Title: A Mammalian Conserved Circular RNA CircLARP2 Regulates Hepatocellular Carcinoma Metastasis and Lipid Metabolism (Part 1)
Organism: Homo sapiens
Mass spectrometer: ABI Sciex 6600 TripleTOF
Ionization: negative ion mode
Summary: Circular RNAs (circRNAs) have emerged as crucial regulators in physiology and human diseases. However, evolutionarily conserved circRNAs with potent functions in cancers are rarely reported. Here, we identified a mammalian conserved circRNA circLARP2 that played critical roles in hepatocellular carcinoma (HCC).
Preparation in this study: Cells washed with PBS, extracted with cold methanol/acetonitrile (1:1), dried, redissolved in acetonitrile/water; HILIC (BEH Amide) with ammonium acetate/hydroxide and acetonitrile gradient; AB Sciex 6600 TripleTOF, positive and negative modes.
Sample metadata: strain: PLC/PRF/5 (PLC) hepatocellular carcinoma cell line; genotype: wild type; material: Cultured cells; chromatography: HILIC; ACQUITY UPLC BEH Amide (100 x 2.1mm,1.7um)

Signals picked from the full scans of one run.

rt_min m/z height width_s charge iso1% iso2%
12.05 771.642 2.7e5 7 - - -
12.05 906.636 2.6e5 4 - - -
12.05 1546.185 2.0e5 8 1 120 87
12.05 1539.125 1.9e5 8 1 151 -
12.05 1580.090 1.7e5 9 - - -
12.05 1525.142 1.3e5 9 - - -
12.07 662.576 4.8e5 12 1 52 -
12.07 1478.520 3.9e5 6 2 174 -
12.07 1500.189 3.6e5 6 1 74 50
12.07 1489.510 2.7e5 6 1 143 86
12.07 815.557 2.5e5 12 - - -
12.07 1449.849 2.5e5 12 1 95 -
12.07 1492.027 2.3e5 6 2 107 -
12.07 918.665 1.9e5 18 - - -
12.07 217.799 1.3e5 13 - - -
12.07 232.932 1.1e5 12 - - -
12.09 636.560 8.8e5 7 1 54 -
12.09 764.560 6.9e5 7 - - -
12.09 1105.736 2.9e5 6 2 162 -
12.09 1424.895 2.7e5 4 - - -
12.09 265.149 2.4e5 13 - - -
12.09 653.551 2.4e5 4 - - -
12.09 590.553 1.6e5 11 - - -
12.10 761.581 1.1e6 7 1 48 -
12.10 1467.418 1.1e6 5 1 67 -
12.10 1534.902 8.8e5 7 1 106 37
12.10 1628.969 8.7e5 7 1 83 55
12.10 1289.851 3.3e5 7 1 90 -
12.10 626.530 2.8e5 3 - - -
12.10 1501.913 1.7e5 5 - - -
12.10 926.615 1.4e5 9 - - -
12.10 652.547 1.3e5 5 - - -
12.12 231.932 1.1e6 18 - - -
12.12 956.708 8.3e5 7 1 56 18
12.12 869.650 5.8e5 7 1 45 -
12.12 311.021 3.2e5 9 - - -
12.12 1505.569 1.6e5 4 - - -
12.12 900.593 1.6e5 15 - - -
12.12 401.079 1.6e5 7 - - -
12.12 325.185 1.1e5 8 - - -
12.14 1543.224 4.4e5 6 1 122 63
12.14 1552.219 3.2e5 6 1 92 49
12.14 1365.876 2.7e5 4 2 83 -
12.14 669.513 2.6e5 6 - - -
12.14 1070.702 1.9e5 5 1 70 -
12.14 1423.834 1.4e5 5 - - -
12.16 1034.740 1.3e6 6 1 53 22
12.16 1309.841 7.1e5 8 1 67 30
12.16 910.659 6.2e5 19 - - -
12.16 730.579 5.7e5 9 1 58 -
12.16 920.647 3.7e5 5 1 41 28
12.16 988.734 3.5e5 6 1 73 -
12.16 858.587 3.0e5 6 1 44 -
12.16 776.548 3.0e5 30 - - -
12.16 1279.829 2.1e5 6 1 79 -
12.16 1155.792 1.6e5 4 - - -
12.16 960.635 1.5e5 13 - - -
12.16 690.546 1.4e5 5 - - -
12.16 888.578 1.3e5 6 - - -
12.16 695.527 1.1e5 5 - - -
12.17 1331.823 6.1e5 6 1 91 37
12.17 1161.741 3.4e5 7 1 50 22
12.17 979.641 3.3e5 7 1 65 -
12.17 1642.323 2.5e5 5 1 92 68
12.17 1578.234 1.2e5 6 1 56 -
12.17 944.679 1.1e5 5 - - -
12.17 730.544 1.1e5 14 - - -
12.17 862.638 1.1e5 8 - - -
12.19 976.698 4.9e5 8 1 60 21
12.19 787.602 3.7e5 13 - - -
12.19 973.623 2.8e5 7 1 59 -
12.19 1516.173 2.8e5 8 - - -
12.19 1008.725 2.7e5 6 1 72 -
12.19 782.611 2.4e5 8 - - -
12.19 930.692 1.8e5 8 1 61 -
12.19 1569.225 1.3e5 10 1 98 -
12.21 1615.278 5.5e5 7 1 97 62
12.21 780.638 4.5e5 7 1 41 23
12.21 910.617 2.2e5 23 - - -
12.21 936.674 1.9e5 14 - - -
12.21 1683.267 1.7e5 5 1 101 45
12.21 815.668 1.5e5 10 - - -
12.21 1562.215 1.2e5 8 1 132 -
12.22 894.660 9.1e5 16 - - -
12.22 890.642 4.5e5 8 1 65 -
12.22 946.575 3.0e5 10 1 65 -
12.22 808.551 2.3e5 11 1 47 -
12.22 849.676 2.1e5 8 1 46 -
12.22 1542.193 2.1e5 6 - - -
12.22 1619.251 1.4e5 6 1 91 -
12.22 1078.713 1.1e5 7 - - -
12.22 943.679 1.1e5 10 - - -
12.22 1016.729 1.0e5 8 - - -
12.24 732.558 6.9e5 10 1 44 11
12.24 757.628 5.6e5 10 1 49 -
12.24 828.594 5.4e5 7 1 54 -
12.24 1588.232 5.0e5 7 1 109 -
12.24 952.589 4.3e5 8 1 67 -
12.24 786.606 4.1e5 13 - - -
12.24 864.576 2.0e5 9 1 64 -
12.24 1656.223 1.6e5 6 1 104 -
12.24 1645.275 1.3e5 7 - - -
12.24 1513.186 1.1e5 7 - - -
12.24 874.573 1.0e5 9 - - -
12.26 866.631 1.2e6 8 1 52 -
12.26 766.579 6.5e5 17 1 52 -
12.26 914.615 4.1e5 10 1 49 -
12.26 940.631 2.3e5 11 1 58 -
12.26 812.620 1.9e5 10 1 53 -
12.26 1166.784 1.8e5 7 1 66 -
12.26 1014.563 1.6e5 7 - - -
12.26 1574.194 1.4e5 4 1 96 86
12.26 930.596 1.3e5 13 - - -
12.26 854.630 1.3e5 9 - - -
12.26 1028.729 1.1e5 8 - - -
12.28 1287.797 7.2e5 8 1 69 27
12.28 870.566 6.6e5 6 1 55 -
12.28 694.602 3.6e5 9 1 54 -
12.28 1209.783 1.8e5 7 1 69 57
12.28 762.568 1.4e5 27 - - -
12.28 982.601 1.1e5 7 - - -
12.28 648.596 1.1e5 6 - - -
12.28 1020.578 1.1e5 6 - - -
12.28 1355.779 1.0e5 5 - - -
12.28 748.531 9.7e4 21 - - -
12.30 857.680 1.2e6 15 1 50 17
12.30 869.682 9.8e5 10 1 60 20
12.30 780.586 6.0e5 17 1 22 65
12.30 846.568 2.6e5 5 1 65 -
12.30 1564.233 2.3e5 6 1 100 89
12.30 937.675 1.9e5 14 - - -
12.30 1550.193 1.4e5 7 1 107 -
12.30 888.536 1.2e5 9 - - -
12.30 925.667 1.0e5 10 1 62 -
12.30 1633.229 1.0e5 4 - - -
12.31 860.602 1.2e6 7 1 52 19
12.31 928.590 2.3e5 6 1 79 -
12.31 668.587 2.3e5 6 1 49 -
12.31 1261.781 2.1e5 5 - - -
12.31 1120.683 2.0e5 6 1 63 -
12.31 922.574 1.5e5 6 - - -
12.31 1541.235 1.1e5 5 - - -
12.33 1147.787 9.7e5 8 1 66 24
12.33 820.551 8.0e5 6 1 41 12
12.33 566.554 3.5e5 7 1 47 -
12.33 602.531 2.6e5 6 1 46 -
12.33 642.586 2.5e5 7 1 54 -
12.33 677.548 2.2e5 6 1 70 -
12.33 856.610 1.9e5 13 - - -
12.33 809.658 1.3e5 8 1 42 -
12.33 680.549 1.2e5 6 - - -
12.33 723.538 1.1e5 4 1 68 -
12.35 1314.758 6.2e5 10 1 70 34
12.35 626.550 4.5e5 6 1 31 -
12.35 898.657 3.7e5 12 1 65 25
12.35 638.575 3.3e5 8 1 42 -
12.35 599.531 2.6e5 6 1 49 -
12.35 629.550 2.4e5 6 - - -
12.35 563.554 1.7e5 7 - - -
12.35 705.582 1.4e5 7 - - -
12.35 1232.697 1.0e5 4 - - -
12.37 1262.736 4.1e5 7 1 66 -
12.37 1196.779 3.4e5 5 1 50 -
12.37 1330.725 1.7e5 8 1 79 -
12.37 1567.248 1.6e5 10 - - -
12.37 580.533 1.3e5 6 - - -
12.37 1382.749 1.2e5 13 1 89 -
12.37 377.274 1.1e5 19 - - -
12.37 1553.211 1.0e5 17 - - -
12.38 1168.755 1.2e6 8 1 84 60
12.38 1308.743 4.1e5 7 1 81 33
12.38 662.612 3.9e5 7 1 46 -
12.38 1200.764 3.8e5 8 1 71 40
12.38 395.391 2.5e5 5 - - -
12.38 725.608 2.4e5 5 1 43 -
12.38 311.021 1.8e5 7 - - -
12.38 1268.749 1.6e5 8 - - -
12.38 1032.724 1.4e5 4 - - -
12.38 1618.284 1.3e5 14 - - -
12.38 245.984 1.0e5 26 - - -
12.40 872.581 5.5e5 9 1 59 -
12.40 1481.934 5.1e5 7 - - -
12.40 1236.735 2.3e5 10 1 75 62
12.40 698.588 1.2e5 7 - - -
12.40 768.591 1.2e5 21 - - -
12.40 673.484 1.0e5 26 - - -
12.42 1468.932 7.2e5 8 1 76 37
12.42 828.658 3.3e5 7 - - -
12.42 1592.261 2.6e5 9 1 91 -
12.42 900.533 1.7e5 6 - - -
12.42 699.593 1.4e5 9 1 70 -
12.42 1578.220 1.4e5 13 1 118 -
12.42 1483.937 9.6e4 4 - - -
12.44 682.602 1.1e6 7 1 45 15
12.44 820.592 3.7e5 9 1 44 -
12.44 1383.875 3.1e5 7 1 86 -
12.44 808.599 2.8e5 12 1 43 -
12.44 948.589 2.1e5 12 1 48 -
12.44 1006.707 1.7e5 6 1 47 -
12.44 750.589 1.0e5 7 - - -
12.44 902.596 1.0e5 12 1 73 -
12.44 876.588 9.7e4 11 - - -
12.45 838.562 8.7e5 8 1 52 -
12.45 1142.739 6.1e5 7 1 65 46
12.45 802.644 2.9e5 8 1 41 -
12.45 636.596 2.7e5 7 1 50 -
12.45 906.549 1.9e5 6 - - -
12.45 1174.747 1.8e5 6 1 61 -
12.45 1282.726 1.4e5 8 1 65 -
12.45 656.586 1.4e5 9 - - -
12.45 1210.726 1.3e5 5 - - -
12.45 940.568 1.0e5 7 - - -
12.47 960.673 7.9e5 8 1 68 25
12.47 650.575 7.8e5 6 1 44 -
12.47 954.606 4.6e5 9 1 44 19
12.47 1288.739 4.0e5 6 1 71 30
12.47 1204.799 3.9e5 9 1 67 30
12.47 1277.852 2.6e5 5 1 76 34
12.47 904.648 1.9e5 8 1 67 -
12.47 256.956 1.8e5 22 - - -
12.47 936.631 1.5e5 5 1 45 -
12.47 746.518 1.4e5 28 1 46 -
12.47 664.592 1.3e5 9 - - -
12.47 604.570 1.1e5 5 - - -
12.47 900.597 1.0e5 6 - - -
12.47 1304.710 1.0e5 6 - - -
12.49 1265.850 3.7e5 6 1 89 31
12.49 578.554 3.0e5 7 1 33 -
12.49 945.648 2.1e5 7 1 47 -
12.49 641.550 2.0e5 7 - - -
12.49 919.630 1.9e5 10 - - -
12.49 962.647 1.7e5 5 1 81 -
12.49 248.961 1.6e5 9 - - -
12.49 1016.578 1.3e5 9 - - -
12.49 1022.594 1.3e5 6 - - -
12.49 640.547 1.2e5 4 - - -
12.49 1052.752 1.1e5 5 - - -
12.49 672.573 1.1e5 7 1 64 -
12.49 692.547 1.0e5 6 - - -
12.50 242.944 3.9e5 10 - - -
12.50 614.531 2.6e5 6 1 55 38
12.50 1476.177 1.7e5 9 1 84 -
12.50 1004.728 1.7e5 6 1 77 -
12.50 203.060 1.7e5 40 - - -
12.50 310.932 1.5e5 8 - - -
12.50 304.915 1.4e5 10 - - -
12.50 1357.865 1.3e5 6 1 69 -
12.52 529.465 5.2e5 6 1 41 -
12.52 838.522 3.5e5 6 1 39 -
12.52 934.658 2.5e5 6 1 57 -
12.52 832.507 2.4e5 7 1 44 -
12.52 838.636 2.1e5 8 1 36 -
12.52 852.577 1.7e5 7 1 40 -
12.52 900.491 1.2e5 5 - - -
12.52 760.512 1.1e5 10 - - -
12.54 912.633 4.3e5 8 1 44 -
12.54 1502.196 4.1e5 8 1 75 39
12.54 826.563 3.6e5 8 1 56 29
12.54 786.523 3.2e5 9 1 65 35
12.54 1454.098 1.9e5 5 1 99 -
12.54 854.509 1.2e5 4 - - -
12.54 980.624 9.9e4 4 - - -
12.56 830.633 1.2e6 7 1 44 -
12.56 794.656 9.8e5 6 1 49 18
12.56 1480.933 8.4e5 7 1 71 38
12.56 822.566 6.5e5 7 1 49 14
12.56 1432.117 5.3e5 6 1 83 42
12.56 612.560 4.1e5 6 1 45 -
12.56 926.508 4.0e5 8 1 45 13
12.56 908.647 3.5e5 7 1 60 -
12.56 834.608 3.2e5 5 - - -
12.56 932.525 2.8e5 7 1 51 -
12.56 1395.877 2.7e5 8 1 86 37
12.56 940.674 2.3e5 6 1 50 -
12.56 842.546 2.2e5 7 1 59 -
12.56 864.655 1.7e5 8 - - -
12.56 823.608 1.6e5 17 - - -
12.56 743.581 1.3e5 17 - - -
12.57 864.538 1.2e6 8 1 47 13
12.57 858.522 1.1e6 7 1 59 15
12.57 1480.114 8.0e5 6 1 80 49
12.57 826.681 7.4e5 7 1 53 16
12.57 1484.147 4.3e5 6 1 71 56
12.57 1528.216 3.8e5 6 1 91 68
12.57 1524.225 3.3e5 6 1 124 58
12.57 1556.249 3.3e5 6 1 96 50
12.57 784.627 3.2e5 9 1 50 -
12.57 812.525 2.8e5 7 - - -
12.57 1507.137 2.0e5 4 1 121 107
12.57 1548.102 1.6e5 5 1 95 -
12.57 728.901 1.6e5 8 - - -
12.57 1542.085 1.5e5 5 - - -
12.57 1498.208 1.3e5 7 1 107 -
12.57 910.531 1.0e5 5 - - -
12.59 845.684 8.7e5 6 - - -
12.59 870.658 5.9e5 12 1 53 -
12.59 1488.145 3.4e5 6 1 77 31
12.59 767.582 3.1e5 10 - - -
12.59 813.539 2.5e5 6 1 43 -
12.59 846.567 2.4e5 5 - - -
12.59 988.704 2.3e5 9 1 69 -
12.59 666.562 2.0e5 5 1 68 -
12.59 785.660 1.9e5 5 - - -
12.59 791.560 1.7e5 6 - - -
12.59 464.317 1.3e5 8 - - -
12.59 1514.162 1.0e5 6 - - -
12.61 676.591 1.3e6 6 1 48 13
12.61 846.681 1.0e6 8 1 40 -
12.61 1006.700 7.2e5 5 1 44 43
12.61 281.249 3.0e5 7 - - -
12.61 1033.719 2.9e5 4 - - -
12.61 822.604 2.7e5 18 - - -
12.61 1768.285 2.3e5 3 1 100 -
12.61 630.585 2.3e5 5 - - -
12.61 768.639 2.0e5 6 1 73 -
12.61 1515.223 1.4e5 6 - - -
12.63 814.644 9.9e5 7 1 59 -
12.63 806.633 9.4e5 10 1 49 -
12.63 1369.863 7.6e5 7 1 93 44
12.63 1609.227 4.7e5 5 1 85 -
12.63 728.938 3.4e5 8 1 41 -
12.63 1146.687 2.4e5 4 - - -
12.63 1152.703 1.9e5 4 - - -
12.63 1221.822 1.4e5 7 - - -
12.64 1100.687 2.1e5 4 - - -
12.64 906.662 1.8e5 7 - - -
12.66 1323.860 1.4e5 7 - - -
12.67 988.640 6.8e5 10 - - -
12.67 1750.386 5.0e5 4 2 106 -
12.67 941.638 2.8e5 11 - - -
12.67 708.618 2.3e5 6 - - -
12.69 858.145 1.3e6 8 1 48 -
12.69 834.626 9.2e5 10 1 52 20
12.69 705.567 5.4e5 9 - - -
12.69 233.155 1.2e5 48 - - -
12.71 857.239 9.5e5 4 1 54 -
12.71 1738.348 7.9e5 8 1 99 61
12.71 1670.863 5.9e5 5 1 86 -
12.71 613.506 1.7e5 4 - - -
12.72 1058.701 3.7e5 9 1 70 -
12.72 1517.238 1.9e5 12 - - -
12.72 810.606 1.9e5 11 - - -
12.74 1427.189 2.9e5 11 1 46 -
12.74 1658.345 2.3e5 8 - - -
12.76 1567.257 5.2e5 7 1 97 53
12.76 1699.335 3.8e5 8 1 78 61
12.77 936.674 5.4e5 12 1 66 31
12.77 1452.203 3.5e5 9 1 85 74
12.77 726.628 3.5e5 10 1 71 -
12.77 1778.380 2.6e5 4 - - -
12.77 856.647 2.4e5 16 - - -
12.77 680.622 2.2e5 6 1 64 -
12.77 1516.230 1.6e5 5 - - -
12.79 800.620 9.1e5 8 1 43 15
12.79 826.637 6.7e5 8 1 40 -
12.79 1674.326 6.5e5 7 1 56 -
12.79 732.585 5.2e5 9 - - -
12.79 1712.329 4.5e5 9 1 107 57
12.79 1648.318 2.7e5 5 - - -
12.79 1134.792 2.1e5 5 - - -
12.79 1233.825 1.8e5 4 - - -
12.79 945.645 1.8e5 7 - - -
12.79 689.539 1.1e5 5 - - -
12.80 870.625 6.3e5 19 1 46 80
12.80 821.635 5.6e5 9 1 52 36
12.80 1426.189 3.7e5 9 - - -
12.80 1686.315 3.4e5 4 1 97 -
12.80 962.688 2.4e5 7 - - -
12.80 1042.746 2.4e5 9 1 56 -
12.80 895.669 2.1e5 9 - - -
12.80 842.632 1.2e5 8 - - -
12.80 906.663 1.2e5 5 - - -
12.80 717.531 1.0e5 32 - - -
12.82 639.523 9.6e5 7 1 42 -
12.82 1154.783 9.0e5 6 1 63 27
12.82 928.630 6.5e5 8 1 46 16
12.82 961.622 5.7e5 8 1 62 28
12.82 848.654 5.4e5 22 - - -
12.82 822.568 3.7e5 8 1 48 -
12.82 774.652 3.2e5 7 - - -
12.82 816.590 3.2e5 5 - - -
12.82 798.566 2.3e5 5 1 48 -
12.82 823.673 2.2e5 8 - - -
12.82 1108.777 1.4e5 5 - - -
12.82 889.622 1.4e5 7 - - -
12.82 701.536 1.3e5 19 - - -
12.82 762.568 1.0e5 16 - - -
12.82 700.613 9.6e4 5 - - -
12.84 665.539 1.2e6 7 1 33 12
12.84 716.562 8.5e5 10 1 47 15
12.84 967.638 6.3e5 7 1 55 -
12.84 1163.755 3.7e5 20 - - -
12.84 910.656 2.4e5 10 1 52 -
12.84 1029.609 1.6e5 7 - - -
12.84 1137.739 1.4e5 7 - - -
12.86 1207.810 6.0e5 7 1 84 28
12.86 1084.717 5.2e5 6 1 63 -
12.86 954.645 4.8e5 15 1 55 20
12.86 1161.804 2.8e5 8 1 71 -
12.86 864.652 2.3e5 13 1 66 -
